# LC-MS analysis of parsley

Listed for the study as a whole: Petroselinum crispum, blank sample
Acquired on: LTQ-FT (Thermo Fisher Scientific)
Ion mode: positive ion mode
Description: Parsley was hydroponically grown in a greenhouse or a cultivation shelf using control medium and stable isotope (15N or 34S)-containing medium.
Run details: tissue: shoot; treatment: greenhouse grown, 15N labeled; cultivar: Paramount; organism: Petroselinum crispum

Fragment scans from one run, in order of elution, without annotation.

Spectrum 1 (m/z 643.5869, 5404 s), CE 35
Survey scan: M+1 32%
203.143 24
297.321 19
325.047 29
330.860 24
341.424 19
367.378 40
393.415 22
453.356 21
513.313 17
527.050 36
538.513 21
541.496 19
567.287 19
579.507 25
583.577 46
593.757 17
625.316 100
626.625 27

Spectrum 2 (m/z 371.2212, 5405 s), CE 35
165.111 7
177.179 7
209.110 7
211.090 9
218.244 8
255.276 15
265.088 11
287.052 14
294.254 10
311.388 13
315.346 10
329.106 9
341.246 7
343.424 9
351.319 7
353.306 100
355.025 49
362.301 15

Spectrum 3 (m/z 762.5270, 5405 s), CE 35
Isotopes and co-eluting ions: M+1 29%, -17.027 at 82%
225.091 4
295.333 7
463.248 5
491.351 100
513.378 32
554.870 6
575.947 4
600.396 4
744.386 12
745.408 12

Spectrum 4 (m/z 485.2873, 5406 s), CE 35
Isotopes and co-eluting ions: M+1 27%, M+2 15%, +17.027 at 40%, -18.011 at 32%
225.039 13
239.113 14
255.196 14
267.215 27
268.085 19
269.078 15
281.130 26
295.323 19
296.966 27
325.084 35
335.019 23
363.211 13
372.285 17
412.354 18
427.306 35
452.845 21
467.295 96
468.302 100

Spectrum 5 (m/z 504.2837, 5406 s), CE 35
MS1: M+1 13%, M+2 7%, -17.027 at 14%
152.950 6
189.102 7
190.161 6
295.105 7
327.312 6
337.413 6
339.302 5
345.209 8
357.150 7
397.969 85
403.414 5
419.369 9
431.297 8
436.344 6
445.430 23
461.438 10
486.949 18
487.572 100

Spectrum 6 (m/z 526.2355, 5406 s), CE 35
178.149 19
178.843 9
185.131 18
236.239 12
255.232 21
351.126 10
355.138 24
356.214 11
386.036 14
388.691 13
400.682 19
417.260 23
424.400 11
449.199 17
466.255 12
507.482 87
508.509 100
509.271 22

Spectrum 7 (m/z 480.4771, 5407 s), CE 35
288.252 39
329.208 13
335.343 13
380.402 14
391.889 13
405.073 12
411.346 17
418.252 15
419.456 14
420.444 25
422.304 21
435.211 31
436.421 25
445.071 17
462.476 100
463.367 72
471.563 15
475.174 12

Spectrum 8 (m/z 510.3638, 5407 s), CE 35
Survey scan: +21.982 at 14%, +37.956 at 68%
335.366 28
346.360 32
352.379 41
360.092 31
366.321 22
419.321 22
420.293 78
421.190 51
450.379 22
452.321 73
464.070 43
464.758 23
474.117 21
479.290 22
487.331 24
492.540 100
493.312 96
497.240 35

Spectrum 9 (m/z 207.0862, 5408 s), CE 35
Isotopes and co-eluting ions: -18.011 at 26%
82.931 6
89.063 25
110.982 8
119.063 4
123.100 8
128.890 29
133.040 56
144.972 36
146.902 26
148.995 7
151.081 100
161.017 8
165.173 4
176.091 37
176.992 32
179.126 13
188.990 100
192.152 12

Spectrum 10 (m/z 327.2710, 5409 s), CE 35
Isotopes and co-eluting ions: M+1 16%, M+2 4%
174.920 6
177.095 6
197.153 5
250.925 12
252.898 18
255.064 8
269.081 6
283.271 8
287.757 5
297.257 12
311.084 100
311.979 6

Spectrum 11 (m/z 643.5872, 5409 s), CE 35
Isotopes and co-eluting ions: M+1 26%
237.083 16
269.224 24
371.164 21
385.361 24
394.319 19
497.300 29
513.404 20
554.980 21
556.031 62
585.174 34
586.222 18
594.299 29
597.190 19
599.513 16
611.193 31
625.138 100
625.936 39
626.607 16

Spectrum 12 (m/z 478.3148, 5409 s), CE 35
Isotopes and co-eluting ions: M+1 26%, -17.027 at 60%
150.999 14
211.193 16
217.072 31
242.129 21
287.195 20
315.363 23
328.246 100
407.355 24
416.487 32
418.500 24
420.793 14
421.406 13
432.239 34
442.005 16
442.650 14
459.560 14
460.449 33
461.306 53
